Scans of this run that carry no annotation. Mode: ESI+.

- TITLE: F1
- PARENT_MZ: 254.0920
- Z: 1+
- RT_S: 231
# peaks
236.146  79
212.088  59
209.112  60
201.066  74
192.999  57
161.151  71
141.120  67
98.952  79
94.952  100
56.949  80

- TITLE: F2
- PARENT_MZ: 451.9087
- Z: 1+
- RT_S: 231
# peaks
416.942  55
390.162  24
363.225  26
324.684  23
322.724  43
321.902  23
271.047  31
210.950  100
164.046  33
99.045  89

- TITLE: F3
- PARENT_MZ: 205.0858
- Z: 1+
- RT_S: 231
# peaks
189.121  59
178.951  52
148.985  57
147.010  54
133.099  73
122.983  76
121.155  57
95.126  100
73.024  87
57.006  64

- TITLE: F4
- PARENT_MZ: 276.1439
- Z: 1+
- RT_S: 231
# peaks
221.894  34
203.973  71
197.810  16
177.201  16
176.113  16
160.848  16
130.965  16
123.029  17
98.998  100
95.111  17

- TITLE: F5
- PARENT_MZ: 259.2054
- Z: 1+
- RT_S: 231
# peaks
240.992  36
214.943  100
212.857  27
175.178  27
166.842  35
158.963  75
157.043  25
129.042  63
111.095  44
100.994  28

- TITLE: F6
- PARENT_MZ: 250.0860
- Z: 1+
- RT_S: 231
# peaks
232.082  100
205.814  46
162.041  81
119.119  39
105.119  39
101.000  71
98.977  45
81.035  50
70.028  41
59.009  76

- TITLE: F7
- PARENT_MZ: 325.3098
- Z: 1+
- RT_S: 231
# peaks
153.057  29
123.024  33
120.908  39
109.084  41
97.017  38
84.991  30
83.090  55
70.988  29
69.055  53
56.959  100

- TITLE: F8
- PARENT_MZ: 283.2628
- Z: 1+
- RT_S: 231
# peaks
143.055  95
142.150  100
88.115  60
55.900  4

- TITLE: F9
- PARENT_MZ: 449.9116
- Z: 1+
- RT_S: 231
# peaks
415.436  22
355.053  42
336.835  16
323.023  15
320.886  36
210.902  61
179.132  30
164.851  14
99.058  100
80.934  16

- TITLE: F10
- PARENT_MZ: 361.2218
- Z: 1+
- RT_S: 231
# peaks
342.943  59
300.991  25
220.039  23
185.087  47
156.839  29
128.900  100
123.063  32
99.037  40
95.006  34
93.039  24

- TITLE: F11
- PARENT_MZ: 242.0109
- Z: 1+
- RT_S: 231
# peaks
233.934  14
216.067  73
213.838  11
175.990  44
159.932  34
157.888  100
126.026  57
114.033  23
85.904  52
56.959  18

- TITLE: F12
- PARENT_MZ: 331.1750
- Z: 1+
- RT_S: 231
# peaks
177.072  5
174.999  5
149.038  4
116.944  6
108.054  37
99.067  100
92.016  6
90.977  7
82.976  6
72.979  14

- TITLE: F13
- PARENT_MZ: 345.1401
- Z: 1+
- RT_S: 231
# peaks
327.334  18
221.970  100
215.082  8
205.083  10
204.191  32
176.908  6
162.945  9
154.985  10
109.087  9
95.027  9

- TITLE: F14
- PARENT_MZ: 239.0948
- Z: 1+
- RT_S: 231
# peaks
222.045  100
212.115  19
157.863  16
149.932  17
105.063  16
91.023  29
73.985  21
72.985  32
56.923  17
54.987  18

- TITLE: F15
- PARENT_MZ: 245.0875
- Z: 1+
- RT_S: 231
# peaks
222.114  88
217.045  50
204.050  63
171.008  29
162.945  100
160.885  54
144.892  47
99.023  49
84.083  47
83.061  61

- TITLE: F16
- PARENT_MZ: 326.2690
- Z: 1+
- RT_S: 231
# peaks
183.084  28
165.038  15
120.940  16
117.026  25
94.937  12
89.105  37
88.067  19
71.030  35
58.967  100
56.970  30

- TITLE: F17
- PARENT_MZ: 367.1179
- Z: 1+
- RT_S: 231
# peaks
332.131  7
307.094  8
265.143  7
244.033  100
226.013  64
120.081  8
109.147  10
107.048  8
85.064  14
58.950  27

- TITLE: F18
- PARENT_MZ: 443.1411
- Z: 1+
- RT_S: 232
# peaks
358.974  100
340.992  19
224.991  7
204.094  26
203.058  52
166.959  14
148.993  18
90.969  21
72.971  21
70.982  7

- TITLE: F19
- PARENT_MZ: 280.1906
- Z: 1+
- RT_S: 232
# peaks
221.223  3
207.032  10
201.843  3
150.021  98
148.968  100
121.066  5
101.034  14
70.954  3
57.985  6
57.020  16

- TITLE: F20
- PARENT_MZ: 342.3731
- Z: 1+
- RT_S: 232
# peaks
307.031  23
212.226  27
100.011  28
98.971  100
91.043  43
84.970  53
83.101  30
73.002  48
57.003  83
54.947  25

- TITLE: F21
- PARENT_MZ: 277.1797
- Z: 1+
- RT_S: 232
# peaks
260.155  100
235.984  78
222.064  81
219.134  61
163.137  63
159.095  76
158.050  74
107.091  58
57.919  75
57.018  86

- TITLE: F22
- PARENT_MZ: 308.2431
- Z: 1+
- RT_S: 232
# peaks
249.014  23
129.114  16
120.986  34
117.099  15
115.140  16
101.093  100
88.920  23
72.984  16
68.923  17
56.918  35

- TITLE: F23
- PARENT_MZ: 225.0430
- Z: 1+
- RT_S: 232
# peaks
209.150  8
123.114  5
121.111  4
109.039  4
95.014  5
82.989  44
73.024  18
69.000  4
56.993  4
55.052  100

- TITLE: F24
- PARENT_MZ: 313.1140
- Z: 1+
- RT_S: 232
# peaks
226.012  62
203.030  66
150.000  37
149.035  76
139.075  69
121.069  42
93.113  32
92.050  58
91.041  100
54.927  44

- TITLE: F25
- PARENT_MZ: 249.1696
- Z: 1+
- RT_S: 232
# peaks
231.102  21
193.046  99
160.999  100
147.064  21
137.068  28
118.071  66
95.125  22
85.998  22
58.954  32
56.919  58

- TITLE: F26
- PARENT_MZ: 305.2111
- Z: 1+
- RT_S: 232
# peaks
287.130  8
259.050  7
173.180  6
164.066  100
135.114  7
121.032  7
112.053  11
111.051  8
58.962  6
56.929  8

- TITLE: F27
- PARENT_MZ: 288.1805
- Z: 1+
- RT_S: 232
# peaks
270.096  31
253.240  29
185.022  28
163.025  33
159.105  28
146.881  24
109.051  34
99.925  58
98.936  100
56.955  46

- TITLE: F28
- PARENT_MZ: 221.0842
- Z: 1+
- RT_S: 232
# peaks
209.008  7
205.075  4
177.044  5
149.020  100
123.019  4
97.082  4
93.081  11
91.122  18
75.017  6
73.079  14

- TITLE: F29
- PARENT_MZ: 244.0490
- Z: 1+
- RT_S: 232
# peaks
226.086  20
216.022  48
188.075  13
159.970  100
157.943  15
132.019  13
111.964  30
103.018  14
85.005  27
72.953  73

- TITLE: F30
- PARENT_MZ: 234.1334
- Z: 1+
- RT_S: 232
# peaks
217.159  5
179.086  100
175.153  5
133.067  4
123.007  9
109.048  4
107.117  4
100.979  5
95.054  4
56.943  92

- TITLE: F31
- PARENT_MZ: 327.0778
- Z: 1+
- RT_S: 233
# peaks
239.005  100
234.050  19
232.968  8
225.009  37
221.037  75
117.044  7
98.966  33
91.037  9
73.015  9
70.978  7

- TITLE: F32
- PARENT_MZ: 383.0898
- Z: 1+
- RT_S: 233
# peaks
327.127  19
259.924  14
242.059  100
216.182  23
215.845  28
213.991  6
206.997  8
153.132  6
136.095  6
125.984  10

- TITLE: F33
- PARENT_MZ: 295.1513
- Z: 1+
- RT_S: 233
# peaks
227.020  16
225.091  100
221.153  4
91.080  20
73.039  25
56.922  10

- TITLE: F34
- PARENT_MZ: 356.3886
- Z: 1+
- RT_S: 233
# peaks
286.033  100
285.157  45
284.758  25
269.931  29
177.052  28
161.104  27
91.006  82
73.926  45
72.990  76
57.001  35

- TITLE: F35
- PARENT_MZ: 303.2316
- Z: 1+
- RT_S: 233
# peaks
285.135  32
257.141  31
243.031  30
215.060  28
213.047  84
109.100  24
99.920  65
99.032  100
95.054  36
70.982  25

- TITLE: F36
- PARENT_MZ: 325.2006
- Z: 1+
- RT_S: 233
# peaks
307.081  42
233.144  38
111.071  48
98.979  30
97.095  28
85.121  34
83.093  31
71.031  39
68.955  70
57.023  100

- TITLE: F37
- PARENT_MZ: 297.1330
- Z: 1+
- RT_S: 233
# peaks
228.106  100
226.955  47
226.020  30
98.951  24
87.080  20
82.986  18
72.997  33
68.905  18
56.945  27
54.951  34

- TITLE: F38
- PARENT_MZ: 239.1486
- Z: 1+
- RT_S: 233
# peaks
222.042  100
212.092  33
195.071  26
158.089  56
155.921  23
124.009  20
91.071  54
89.104  20
59.045  26
56.916  25

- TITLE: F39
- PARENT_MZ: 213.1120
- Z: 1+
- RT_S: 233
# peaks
186.008  14
158.035  20
141.019  69
105.007  17
95.096  100
88.089  19
77.004  14
69.986  14
56.947  28
45.935  17

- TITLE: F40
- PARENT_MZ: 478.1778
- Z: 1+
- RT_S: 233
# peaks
371.193  100
300.985  63
297.226  64
240.960  50
239.150  56
227.028  49
225.051  49
223.012  60
221.048  55
167.019  42

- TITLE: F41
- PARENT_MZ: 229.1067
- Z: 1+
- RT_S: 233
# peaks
114.993  7
114.129  12
108.018  25
100.124  100
97.022  3
95.036  5
87.953  9
83.031  4
69.086  17
54.960  8

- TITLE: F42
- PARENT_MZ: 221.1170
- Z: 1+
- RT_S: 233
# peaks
204.009  65
165.935  7
140.028  7
96.065  11
94.990  7
92.078  56
91.000  100
86.935  14
74.031  42
73.041  89

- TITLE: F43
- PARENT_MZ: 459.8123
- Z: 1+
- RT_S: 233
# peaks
439.738  44
300.030  70
298.985  48
240.042  45
238.930  44
226.065  86
225.007  100
167.975  54
166.931  84
148.966  62

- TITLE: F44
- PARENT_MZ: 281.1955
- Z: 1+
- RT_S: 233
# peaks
267.231  47
266.881  100
264.976  77
150.947  56
109.084  47
94.984  56
83.010  39
72.933  59
69.047  46
56.995  85

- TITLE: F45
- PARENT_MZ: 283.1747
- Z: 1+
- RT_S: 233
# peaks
142.038  100
88.051  40

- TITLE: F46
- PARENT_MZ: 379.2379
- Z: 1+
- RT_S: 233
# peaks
343.249  22
319.223  22
289.136  20
250.005  100
232.070  91
193.228  28
191.242  19
135.111  29
123.128  20
107.002  21

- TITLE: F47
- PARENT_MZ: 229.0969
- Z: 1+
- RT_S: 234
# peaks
150.974  4
115.092  9
113.960  11
108.063  22
100.041  100
88.013  7
83.091  4
69.056  16
56.969  4
54.996  9

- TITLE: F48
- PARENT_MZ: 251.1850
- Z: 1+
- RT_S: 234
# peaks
235.067  56
224.140  20
195.948  61
150.902  16
149.887  19
101.008  21
96.126  18
59.953  33
59.013  100
56.987  32

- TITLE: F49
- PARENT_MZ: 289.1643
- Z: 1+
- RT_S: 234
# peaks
271.167  32
228.900  16
197.043  17
125.142  20
121.004  18
109.013  12
99.011  100
85.006  18
80.985  19
70.938  17

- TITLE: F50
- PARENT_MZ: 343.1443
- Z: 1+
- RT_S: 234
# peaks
326.948  18
220.056  44
202.095  19
163.026  100
105.088  41
101.074  13
91.104  35
73.087  48
56.943  17
54.911  12

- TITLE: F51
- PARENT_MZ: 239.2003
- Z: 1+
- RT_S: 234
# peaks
221.066  100
133.013  23
123.059  23
105.049  34
90.996  59
89.000  46
82.959  17
72.989  32
58.939  22
56.944  33

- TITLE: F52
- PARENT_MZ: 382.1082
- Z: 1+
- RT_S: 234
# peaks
364.200  55
321.872  37
259.054  83
241.102  100
240.755  48
220.195  40
184.958  37
164.081  69
114.991  58
58.893  100

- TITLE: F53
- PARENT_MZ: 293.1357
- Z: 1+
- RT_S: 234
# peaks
275.204  8
237.185  7
193.158  6
173.034  7
149.012  20
123.041  13
101.041  100
97.082  7
83.089  6
58.957  16

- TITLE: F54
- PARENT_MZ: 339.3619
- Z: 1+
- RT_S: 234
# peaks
161.101  25
135.023  34
97.120  30
95.018  24
84.982  40
83.029  36
73.069  24
71.039  36
68.953  42
56.914  100

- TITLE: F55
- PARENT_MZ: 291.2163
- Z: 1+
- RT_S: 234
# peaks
274.244  53
246.280  28
201.836  32
199.108  34
197.048  22
190.903  23
132.981  21
121.095  100
95.075  25
56.910  23

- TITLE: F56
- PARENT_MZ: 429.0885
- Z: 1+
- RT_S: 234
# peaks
204.119  68
203.059  100
186.137  13
185.088  18
140.129  15
139.142  31
122.094  8
121.145  12
71.033  16
56.966  12

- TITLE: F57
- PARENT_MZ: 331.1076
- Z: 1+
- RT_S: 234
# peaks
271.004  11
228.906  15
215.162  7
176.992  6
175.002  5
108.074  41
98.917  100
90.946  9
72.944  5
54.893  4

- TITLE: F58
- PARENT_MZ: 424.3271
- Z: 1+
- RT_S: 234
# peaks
406.099  13
389.312  6
376.018  5
352.209  7
224.753  5
215.047  5
151.986  6
116.903  6
114.930  5
99.072  100

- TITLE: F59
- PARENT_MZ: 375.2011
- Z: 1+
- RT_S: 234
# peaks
357.116  44
288.988  30
286.904  48
172.982  40
123.041  31
108.002  49
99.103  100
93.082  31
91.061  44
73.027  32

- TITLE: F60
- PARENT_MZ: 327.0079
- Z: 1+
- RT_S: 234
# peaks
239.052  100
234.005  9
225.043  40
221.027  85
176.135  8
98.988  30
96.978  7
91.092  8
73.030  9
56.983  8

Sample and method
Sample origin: Homo sapiens
Acquired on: Orbitrap Eclipse
Preparation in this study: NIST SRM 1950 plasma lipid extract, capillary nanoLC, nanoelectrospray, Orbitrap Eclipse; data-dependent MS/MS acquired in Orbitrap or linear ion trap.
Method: MS/MS in quadrupole linear ion trap
Material: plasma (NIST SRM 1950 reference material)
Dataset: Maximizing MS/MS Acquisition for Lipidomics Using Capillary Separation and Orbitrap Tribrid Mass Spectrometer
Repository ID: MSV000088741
